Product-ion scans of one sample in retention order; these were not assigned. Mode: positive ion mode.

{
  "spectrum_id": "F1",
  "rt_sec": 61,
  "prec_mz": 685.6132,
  "mz": [226.949],
  "int": [999]
}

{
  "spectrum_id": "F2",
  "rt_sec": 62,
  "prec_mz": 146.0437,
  "mz": [138.995, 134.919, 125.975, 125.011, 124.972, 123.991, 118.910, 116.906, 116.004, 114.985, 113.988, 108.001, 107.016, 106.999, 105.979, 99.992, 97.995, 66.918],
  "int": [93, 318, 95, 156, 78, 770, 84, 114, 999, 681, 110, 93, 93, 536, 279, 126, 373, 95]
}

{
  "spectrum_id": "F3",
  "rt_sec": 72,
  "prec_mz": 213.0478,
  "mz": [190.947, 184.968, 177.005, 176.978, 176.007, 152.971, 152.941, 149.903, 147.004, 146.006, 138.003, 137.001, 135.050, 125.007, 116.004, 107.998, 107.000, 97.992],
  "int": [63, 79, 74, 80, 216, 118, 77, 69, 222, 619, 77, 999, 106, 206, 353, 80, 304, 377]
}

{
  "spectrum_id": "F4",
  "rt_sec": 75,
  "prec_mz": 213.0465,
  "mz": [204.078, 176.008, 172.035, 163.960, 158.972, 156.964, 147.005, 146.006, 137.997, 137.104, 137.074, 137.000, 135.053, 116.006, 115.956, 106.998, 97.993, 68.068],
  "int": [80, 281, 72, 94, 86, 78, 96, 789, 165, 72, 89, 999, 190, 230, 85, 395, 513, 71]
}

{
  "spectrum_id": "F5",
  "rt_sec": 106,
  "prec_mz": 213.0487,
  "mz": [176.007, 159.005, 156.956, 147.006, 146.005, 137.998, 137.000, 136.825, 133.997, 125.986, 125.010, 116.967, 116.005, 108.995, 107.103, 107.000, 98.994, 97.995],
  "int": [369, 67, 69, 159, 999, 202, 454, 67, 82, 64, 90, 136, 235, 74, 74, 249, 64, 153]
}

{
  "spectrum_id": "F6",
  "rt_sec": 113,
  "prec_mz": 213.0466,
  "mz": [193.123, 192.085, 185.968, 180.923, 177.002, 176.007, 173.072, 173.025, 147.001, 146.006, 138.000, 137.118, 137.000, 118.917, 116.005, 106.998, 101.004, 97.995],
  "int": [80, 79, 75, 75, 75, 541, 77, 92, 167, 797, 92, 90, 999, 92, 189, 314, 85, 179]
}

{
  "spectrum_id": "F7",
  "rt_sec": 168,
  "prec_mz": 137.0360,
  "mz": [134.979, 125.972, 125.011, 120.050, 117.002, 116.123, 116.003, 115.013, 110.994, 108.000, 107.021, 106.999, 106.074, 99.007, 97.994, 97.974],
  "int": [80, 76, 89, 94, 66, 105, 999, 99, 87, 99, 62, 754, 80, 85, 426, 75]
}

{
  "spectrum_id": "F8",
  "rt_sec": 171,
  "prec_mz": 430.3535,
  "mz": [428.733, 428.223, 389.191, 354.891, 346.824, 345.976, 309.140, 300.915, 255.012, 247.165, 217.123, 216.122, 192.082, 174.034, 133.085, 123.115, 104.085, 102.091],
  "int": [272, 258, 333, 239, 258, 230, 230, 314, 239, 220, 427, 999, 239, 272, 230, 338, 239, 248]
}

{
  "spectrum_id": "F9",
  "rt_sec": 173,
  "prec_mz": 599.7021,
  "mz": [565.978, 558.505, 523.029, 519.445, 519.336, 513.968, 460.422, 434.019, 430.033, 395.877, 374.294, 363.195, 326.161, 282.893, 265.103, 191.176, 184.944, 140.139],
  "int": [565, 495, 515, 616, 515, 505, 999, 505, 565, 595, 515, 595, 474, 474, 474, 565, 484, 737]
}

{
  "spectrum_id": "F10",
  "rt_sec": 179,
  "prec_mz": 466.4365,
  "mz": [448.306, 431.298, 430.296, 414.289, 413.285, 412.282, 387.074, 338.260, 337.251, 319.239, 293.226, 285.111, 243.174, 225.162, 162.136, 159.113, 149.098, 145.098],
  "int": [191, 340, 835, 78, 230, 999, 56, 70, 185, 66, 53, 71, 80, 58, 52, 68, 64, 93]
}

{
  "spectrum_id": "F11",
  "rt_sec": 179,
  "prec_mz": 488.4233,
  "mz": [470.303, 410.910, 408.277, 352.991, 305.172, 289.168, 283.160, 277.998, 268.933, 263.134, 251.125, 243.105, 238.102, 236.913, 229.023, 205.133, 191.066, 118.982],
  "int": [687, 749, 640, 999, 608, 718, 812, 624, 608, 796, 655, 734, 734, 874, 812, 640, 608, 593]
}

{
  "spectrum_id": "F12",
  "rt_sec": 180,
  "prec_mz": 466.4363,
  "mz": [449.313, 448.304, 431.297, 430.295, 413.287, 412.285, 338.250, 337.254, 320.241, 319.237, 239.170, 227.142, 211.141, 209.130, 199.144, 183.116, 173.136, 157.105],
  "int": [65, 257, 187, 613, 231, 999, 67, 195, 44, 43, 47, 48, 43, 46, 52, 46, 56, 46]
}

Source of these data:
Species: Cyanobacteria
MS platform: maXis
Preparation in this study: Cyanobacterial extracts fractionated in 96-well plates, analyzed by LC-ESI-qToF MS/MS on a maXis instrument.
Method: LC-ESI-qToF MS/MS, maXis
Project: Cyanobacteria
MassIVE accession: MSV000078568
